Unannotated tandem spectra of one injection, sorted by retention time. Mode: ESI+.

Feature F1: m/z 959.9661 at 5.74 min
226.949,41 259.088,37 278.205,49 337.155,41 389.154,45 424.913,50 531.913,37 548.843,45 685.215,39 726.501,58 778.838,37 787.663,29 810.158,45 853.724,36 857.764,39 862.012,37 879.245,36 885.961,43 892.363,40 893.814,58 900.335,49 911.836,41 958.003,128 959.960,999

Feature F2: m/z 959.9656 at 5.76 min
226.949,55 301.185,59 465.213,56 486.864,66 562.578,71 700.215,58 771.652,40 776.015,50 796.706,47 845.187,68 845.714,50 846.715,48 866.394,52 895.243,68 901.237,50 907.982,48 950.012,72 957.989,110 959.967,999

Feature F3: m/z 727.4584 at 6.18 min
158.970,48 226.946,47 313.206,36 315.231,35 410.959,39 438.144,34 509.132,37 575.900,34 590.513,32 591.537,72 612.041,31 626.107,32 636.788,35 641.356,40 642.390,34 644.116,37 648.968,34 667.732,33 667.992,36 677.817,53 719.209,31 723.499,29 724.823,40 727.456,999

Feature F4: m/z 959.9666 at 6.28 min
158.965,62 161.016,49 173.989,45 174.991,64 288.917,53 301.219,48 349.183,55 384.855,62 392.912,56 398.656,57 459.005,52 486.858,57 498.746,61 507.494,70 511.429,51 572.585,55 724.206,45 804.824,60 806.764,60 831.719,57 835.270,61 871.191,49 882.268,47 907.735,45 914.806,52 957.993,66 959.964,999

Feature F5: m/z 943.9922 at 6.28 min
120.101,73 158.965,94 352.052,94 399.244,84 400.872,92 402.990,84 405.904,73 406.951,73 451.482,127 600.034,77 740.638,86 802.754,75 812.486,102 827.840,84 839.312,98 847.374,113 871.261,84 897.107,111 939.045,88 943.991,999

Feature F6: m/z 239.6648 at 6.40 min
124.008,250 135.087,288 142.027,275 143.077,339 156.979,275 157.089,288 164.975,282 165.108,403 168.942,256 188.097,333 189.089,339 204.117,333 209.088,269 218.129,999 219.030,243 219.104,301 220.881,243 225.112,231 225.141,928 228.015,256 237.164,224

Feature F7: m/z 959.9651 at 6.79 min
158.960,74 226.956,69 251.140,71 288.914,115 363.157,108 371.172,67 468.972,64 474.864,69 682.250,66 727.656,61 731.047,71 783.723,77 803.681,59 826.639,57 830.815,87 869.772,66 905.724,72 957.988,217 959.968,999

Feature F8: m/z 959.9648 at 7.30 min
107.963,70 136.010,58 220.931,62 226.952,70 241.103,73 288.922,44 477.239,63 504.854,58 566.266,60 661.791,73 757.259,83 831.824,60 837.234,67 872.808,62 877.665,73 946.470,60 957.993,172 959.963,999

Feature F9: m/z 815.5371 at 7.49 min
123.112,92 135.113,74 142.935,114 158.966,78 191.178,76 230.051,93 259.913,80 289.219,80 291.232,124 294.250,76 294.931,82 329.245,84 341.231,90 347.257,225 365.262,74 402.026,88 459.224,90 593.154,84 643.472,93 643.529,999 644.530,185 645.544,76 690.771,78 697.923,95 705.387,107 750.230,92 759.283,80 786.412,78

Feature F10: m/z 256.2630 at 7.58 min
92.117,69 121.098,62 136.121,69 141.990,70 150.936,72 159.991,75 173.206,70 174.055,84 178.986,142 183.918,103 191.189,60 214.047,86 217.966,87 224.194,79 231.039,63 256.262,999

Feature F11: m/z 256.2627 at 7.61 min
103.076,38 109.100,43 115.136,52 116.105,38 131.100,41 135.116,54 139.067,41 178.983,43 193.975,46 201.160,48 214.018,47 256.263,999

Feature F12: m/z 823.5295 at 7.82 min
104.119,95 158.961,93 184.074,999 226.950,75 263.903,83 288.918,79 329.841,89 353.260,85 423.435,85 447.892,93 480.846,77 486.861,71 819.482,71 822.011,180 823.537,235

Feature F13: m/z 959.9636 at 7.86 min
147.997,65 158.961,65 226.954,87 247.082,72 288.918,109 376.876,72 399.846,65 463.910,75 536.873,63 619.495,65 628.667,65 657.831,70 686.447,67 775.617,72 797.854,67 824.759,70 827.814,73 850.932,67 869.879,89 877.850,68 889.901,87 898.983,70 944.759,65 955.862,61 957.985,80 959.962,999

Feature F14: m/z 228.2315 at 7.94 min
97.100,70 99.101,59 109.104,57 111.114,134 125.136,57 145.927,137 145.951,63 163.939,63 178.135,75 185.124,82 186.983,62 210.218,60 228.233,999

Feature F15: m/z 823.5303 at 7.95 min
98.982,94 125.003,128 158.963,73 184.073,999 195.007,71 216.951,90 308.890,73 418.868,85 428.992,87 480.850,73 540.295,100 543.487,90 581.934,90 612.057,71 617.915,73 652.482,92 666.505,106 667.163,90 692.838,73 693.980,73 694.968,90 695.926,73 820.569,67 821.083,81 823.539,114

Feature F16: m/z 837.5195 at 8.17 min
195.003,679 195.041,113 196.009,90 226.953,120 291.238,126 292.237,141 347.260,135 350.883,145 375.278,105 430.919,102 467.217,128 485.210,92 571.835,90 634.868,169 643.521,109 645.530,124 665.497,149 666.515,137 680.536,105 685.148,90 779.506,100 792.438,94 794.708,100 807.999,164 835.106,130 835.508,120 836.016,190 837.523,999

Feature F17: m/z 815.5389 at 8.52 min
61.069,115 155.004,77 165.125,117 184.069,82 188.155,88 193.153,80 233.149,79 289.218,79 290.215,86 291.229,703 292.226,111 307.238,88 324.894,84 347.254,194 348.255,186 353.297,206 354.309,122 365.262,77 410.799,102 461.154,86 609.894,77 625.517,86 643.300,80 643.529,999 644.527,562 645.534,402 745.050,79 815.529,219

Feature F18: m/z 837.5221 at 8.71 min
46.977,112 123.880,114 195.002,764 207.099,96 226.952,350 235.171,85 249.183,81 291.228,146 292.237,94 301.178,96 321.238,90 347.258,94 350.889,87 362.923,125 366.914,110 370.828,108 422.869,89 430.914,125 513.918,83 558.048,108 643.524,144 644.528,171 665.515,320 666.516,204 707.873,100 757.765,100 802.024,87 837.523,999

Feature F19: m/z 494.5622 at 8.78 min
132.987,112 217.103,88 226.950,80 242.281,77 288.920,168 292.916,82 294.946,77 363.070,82 406.174,84 424.914,75 430.911,80 436.739,86 474.301,75 490.961,77 491.270,80 491.323,82 492.549,65 494.565,999

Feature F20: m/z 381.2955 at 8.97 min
109.100,107 110.108,42 127.112,39 158.961,41 174.941,48 219.856,38 228.984,62 244.944,47 369.235,50 378.400,42 378.784,55 381.296,999

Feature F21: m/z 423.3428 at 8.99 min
184.070,76 192.956,90 216.919,78 220.932,78 226.947,82 235.165,84 265.111,84 288.930,95 290.921,72 291.152,95 302.856,72 315.133,86 339.217,82 405.208,99 406.223,74 421.202,58 421.365,105 421.778,76 423.345,999

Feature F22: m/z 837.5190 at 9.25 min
124.123,47 146.980,56 149.127,49 159.933,49 176.989,52 179.183,50 184.075,64 195.002,799 206.162,59 226.955,166 287.955,46 291.234,235 292.234,148 294.930,52 319.814,46 347.254,62 362.923,118 366.278,46 414.264,55 447.821,45 458.914,52 566.898,86 634.862,51 643.527,63 665.508,150 665.561,64 796.499,46 837.520,999

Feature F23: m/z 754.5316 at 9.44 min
95.089,117 120.966,236 121.100,97 133.083,97 135.125,107 151.146,92 156.046,123 164.011,296 165.011,92 226.956,160 353.300,101 415.236,142 442.249,101 455.259,119 591.531,559 592.535,259 602.350,97 603.391,107 603.533,682 604.540,284 606.009,111 613.513,146 615.548,117 617.549,323 618.551,109 686.464,101 752.491,191 754.532,999

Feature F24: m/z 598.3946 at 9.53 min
158.963,65 173.177,89 176.892,67 217.074,67 226.950,62 230.925,80 272.113,65 283.257,67 337.102,65 362.923,82 377.224,72 430.911,87 441.715,83 462.835,92 484.747,65 564.366,116 575.554,96 584.420,82 587.410,85 587.623,67 595.272,47 595.308,67 595.376,71 595.420,76 595.920,130 596.418,250 596.649,69 598.396,999

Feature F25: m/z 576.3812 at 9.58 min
226.949,64 235.883,61 249.151,64 288.922,42 297.316,59 308.880,56 311.228,51 346.790,47 377.244,48 408.761,51 439.885,78 442.876,58 456.878,71 477.336,58 510.343,46 514.392,38 536.081,47 539.473,67 540.851,52 545.944,56 565.896,42 573.491,47 573.906,37 573.984,46 574.041,51 574.406,173 574.517,89 576.383,999

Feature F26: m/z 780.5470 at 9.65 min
109.106,70 120.967,155 120.991,62 164.008,105 167.936,72 184.073,62 195.002,59 265.254,83 266.260,67 270.978,59 280.275,66 288.936,63 303.892,76 337.314,72 442.242,93 603.527,215 605.542,119 617.543,184 625.517,139 626.535,77 639.523,129 693.987,63 694.217,66 711.097,63 724.513,59 776.503,77 777.518,103 780.546,999

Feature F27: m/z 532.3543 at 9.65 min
107.968,62 158.961,73 210.121,62 220.938,71 226.946,57 329.231,71 362.919,62 393.210,66 395.234,178 465.223,66 465.279,80 466.224,75 466.907,69 521.365,105 521.876,87 522.853,78 523.369,96 529.379,66 529.472,78 530.365,57 532.356,999

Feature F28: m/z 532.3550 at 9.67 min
211.239,75 249.142,82 278.037,80 299.190,74 329.240,85 331.281,65 391.743,101 393.261,67 395.229,85 395.735,72 397.288,64 419.342,69 430.908,59 452.961,59 465.223,56 466.224,59 467.217,74 493.355,85 497.785,69 498.420,70 516.407,59 521.366,72 521.878,74 529.391,113 529.435,82 529.870,72 530.352,136 532.357,999

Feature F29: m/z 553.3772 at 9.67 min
243.176,90 254.145,94 324.945,75 348.233,81 349.873,81 352.894,75 387.250,92 395.233,69 420.871,106 429.278,75 429.319,73 502.725,71 507.134,85 518.988,77 535.418,79 537.011,73 538.000,73 539.492,98 539.996,96 540.500,87 540.990,92 543.224,75 546.229,88 550.629,112 550.908,88 551.329,246 551.618,92 553.378,999

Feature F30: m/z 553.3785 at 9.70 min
154.977,63 214.152,62 217.928,66 273.194,59 280.265,72 329.245,66 381.297,69 390.657,81 390.775,115 391.274,69 392.768,69 411.930,62 431.495,76 440.361,62 506.556,60 527.987,78 528.053,81 528.487,93 537.993,66 539.495,95 540.495,60 543.393,85 550.624,65 551.324,79 551.406,91 551.614,63 551.837,78 553.382,999

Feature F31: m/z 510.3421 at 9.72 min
166.086,63 184.883,54 188.103,52 226.947,141 262.880,69 286.000,56 293.091,55 307.923,56 320.693,63 326.902,59 372.178,55 373.219,52 373.731,75 374.880,61 397.237,66 414.288,56 420.219,58 433.274,89 437.230,63 446.693,54 467.130,65 469.814,52 499.869,86 507.295,62 507.801,58 508.364,135 508.577,634 510.342,999

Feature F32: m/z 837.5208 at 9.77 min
70.886,57 137.129,49 142.950,56 175.956,56 185.119,49 195.002,489 196.009,95 226.952,210 261.262,57 268.954,56 270.978,49 291.228,123 292.236,74 294.938,89 347.250,64 362.925,65 370.905,49 430.908,60 498.899,114 530.292,75 643.523,56 644.547,92 665.238,55 665.513,124 666.507,75 702.857,135 704.879,50 837.525,999

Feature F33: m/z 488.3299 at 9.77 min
90.980,55 166.092,86 216.925,52 276.162,51 328.884,82 336.240,49 350.390,57 390.181,58 401.173,49 422.964,75 432.727,71 432.769,51 473.340,65 477.832,49 484.685,54 485.351,47 485.363,34 485.789,57 485.865,81 486.325,69 486.387,54 488.333,999

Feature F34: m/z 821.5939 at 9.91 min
120.010,98 128.963,80 143.088,124 176.987,82 184.073,285 226.945,142 312.190,82 331.241,77 346.783,84 367.906,96 430.918,132 468.861,75 480.148,92 494.554,88 616.457,101 687.224,82 690.091,77 786.077,73 802.515,92 816.527,63 818.525,103 821.593,999

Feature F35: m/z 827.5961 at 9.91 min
115.068,76 180.210,94 184.073,999 185.078,192 226.950,121 253.251,80 320.859,92 336.930,82 347.257,72 430.912,76 480.214,83 522.594,80 623.951,82 624.836,74 657.128,69 663.796,71 693.975,87 761.347,80 772.655,83 793.145,78 819.533,72 823.609,116 824.541,71 825.548,94 825.645,78 825.702,111 825.958,259 827.600,312

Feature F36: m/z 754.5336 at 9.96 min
99.085,85 120.966,116 123.117,140 135.117,169 149.132,76 150.140,79 165.163,72 195.002,67 200.971,81 239.241,67 261.246,70 265.251,101 270.968,75 279.269,67 322.313,70 327.290,70 353.301,107 430.913,72 484.185,75 591.530,128 592.525,83 592.596,76 603.534,388 604.537,176 613.513,79 617.551,999 618.552,265 754.531,537

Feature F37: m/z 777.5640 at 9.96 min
120.966,205 121.099,94 132.989,96 164.009,280 164.151,105 184.075,222 198.974,195 201.127,107 207.097,98 226.950,148 286.299,98 305.177,133 339.284,113 340.298,94 430.913,101 438.225,124 455.258,137 516.700,96 520.274,135 577.875,118 603.539,130 604.532,331 605.550,120 617.543,291 618.564,306 625.519,137 626.521,160 777.564,999

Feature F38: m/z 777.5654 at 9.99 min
112.122,134 121.100,123 123.117,150 156.044,120 164.008,414 167.974,118 178.047,131 184.080,142 185.197,158 186.010,155 220.937,123 226.953,219 265.250,160 266.249,120 289.212,118 302.883,128 322.877,139 452.207,118 459.233,198 603.538,259 604.541,312 617.549,521 618.543,227 625.507,171 639.522,152 640.529,120 774.864,120 777.570,999

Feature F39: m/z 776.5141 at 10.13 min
57.049,272 97.100,242 151.145,228 164.008,653 167.142,232 170.056,242 178.023,415 182.015,282 184.078,223 265.259,361 339.308,292 437.234,213 441.254,213 455.257,247 492.276,213 522.598,282 523.599,213 603.534,999 604.540,247 617.548,391 618.550,331 625.586,232 626.520,247 639.531,287 640.533,257 773.597,257 774.879,267 776.513,435

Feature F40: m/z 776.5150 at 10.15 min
111.125,281 120.965,497 163.143,260 164.013,326 170.059,260 178.029,260 221.062,287 226.949,392 248.250,304 329.241,265 371.169,331 455.250,409 459.254,320 480.257,397 520.287,386 521.938,265 522.604,607 603.530,999 617.553,789 618.546,276 625.509,342 639.526,778 759.585,265 773.607,486 774.604,331 774.714,254 774.874,751 776.515,690

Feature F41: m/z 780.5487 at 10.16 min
95.095,65 109.100,72 120.968,94 146.991,57 158.961,87 164.008,236 179.047,65 184.075,637 226.952,167 266.252,62 288.922,98 294.940,106 455.247,75 456.261,57 494.594,58 589.500,54 603.526,108 617.559,119 618.553,119 625.509,204 626.516,63 638.811,54 639.528,141 741.003,58 776.503,64 777.545,177 778.567,73 780.549,999

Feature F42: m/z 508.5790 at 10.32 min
226.951,76 271.309,64 272.336,80 284.290,78 285.304,89 301.185,89 336.802,71 341.213,80 346.790,89 389.230,80 439.134,69 441.957,62 505.280,69 505.327,66 506.350,62 506.555,142 508.581,999

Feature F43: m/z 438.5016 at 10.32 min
108.104,124 143.002,93 183.010,105 199.024,111 217.080,74 242.283,156 253.876,84 297.107,99 301.213,95 369.232,76 371.163,69 378.377,99 432.131,128 436.211,103 436.481,78 436.531,114 438.505,999

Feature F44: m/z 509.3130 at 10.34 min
226.949,94 256.262,100 256.295,83 271.968,105 306.902,222 357.917,100 362.688,130 362.934,108 371.165,91 373.204,119 374.820,119 375.167,133 375.907,108 383.391,102 414.786,102 463.820,108 471.800,108 474.306,102 506.569,235 507.296,141 507.327,86 507.559,127 507.801,113 509.316,999

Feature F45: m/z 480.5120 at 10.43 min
158.973,89 163.903,65 173.088,79 226.950,86 242.283,72 242.918,68 256.261,52 271.315,82 312.323,79 320.383,72 326.341,65 331.172,73 344.123,68 349.173,73 371.162,63 441.309,222 477.531,72 477.996,75 478.505,66 480.518,999

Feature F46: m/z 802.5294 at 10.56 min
123.145,123 146.981,121 154.991,93 167.979,117 181.993,181 226.952,252 228.960,93 247.235,93 251.121,110 268.957,166 294.933,99 320.869,142 327.906,123 381.825,101 385.227,108 430.914,125 441.235,101 463.222,138 498.899,244 520.282,101 522.603,214 523.582,112 566.873,173 573.554,110 603.533,121 745.476,130 796.594,95 802.534,999

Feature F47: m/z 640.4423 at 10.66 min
158.967,22 162.054,21 226.950,20 265.957,23 269.986,25 283.270,28 286.145,27 352.897,23 362.934,26 372.162,22 425.907,21 456.826,21 465.888,20 485.355,20 569.328,21 570.328,28 570.860,21 576.379,27 604.813,21 606.399,23 624.979,21 629.445,27 637.965,42 638.308,29 638.460,111 638.604,35 638.861,26 640.444,999

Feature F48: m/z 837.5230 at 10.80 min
158.964,173 176.992,140 195.003,764 196.010,103 226.952,999 291.230,156 347.261,130 349.195,97 362.925,158 430.917,130 438.508,114 526.773,99 566.887,299 625.517,105 634.871,123 644.521,112 660.835,101 665.499,130 702.862,167 704.853,110 748.181,112 762.724,99 767.464,110 769.433,101 771.853,103 808.560,160 809.595,136 837.522,768

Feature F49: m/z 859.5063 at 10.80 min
158.966,78 181.992,210 198.974,354 216.983,155 226.953,147 227.958,88 301.182,75 327.002,82 351.042,84 354.211,84 362.929,132 385.024,77 430.905,75 438.527,86 467.224,75 503.349,80 563.226,86 656.851,100 680.448,82 683.603,109 692.848,78 770.830,84 790.574,80 808.587,178 823.639,77 841.505,101 856.950,94 859.502,999

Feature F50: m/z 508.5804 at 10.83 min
155.113,96 224.048,94 226.954,164 238.921,77 253.874,94 254.297,83 256.297,66 260.892,96 270.314,94 282.320,103 284.805,81 284.927,83 296.325,88 333.167,83 371.159,55 421.226,68 424.153,75 439.148,92 440.159,70 441.237,81 442.275,71 452.866,88 453.472,68 466.502,81 468.972,98 505.807,83 506.560,81 508.581,999

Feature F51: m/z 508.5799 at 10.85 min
158.965,70 222.912,72 233.921,57 242.282,60 256.278,60 270.319,65 318.789,73 343.761,64 371.157,75 372.157,64 439.160,155 440.865,57 441.292,59 451.170,78 460.213,60 467.018,59 471.816,73 505.333,55 505.525,57 506.519,70 506.567,81 506.801,73 508.581,999

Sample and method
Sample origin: Cyanobacteria
Acquired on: maXis
Preparation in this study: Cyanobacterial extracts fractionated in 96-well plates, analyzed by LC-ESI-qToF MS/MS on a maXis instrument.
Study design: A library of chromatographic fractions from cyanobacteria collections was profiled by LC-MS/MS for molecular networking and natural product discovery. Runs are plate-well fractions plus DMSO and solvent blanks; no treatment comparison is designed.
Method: LC-ESI-qToF MS/MS, maXis
Project: Cyanobacteria
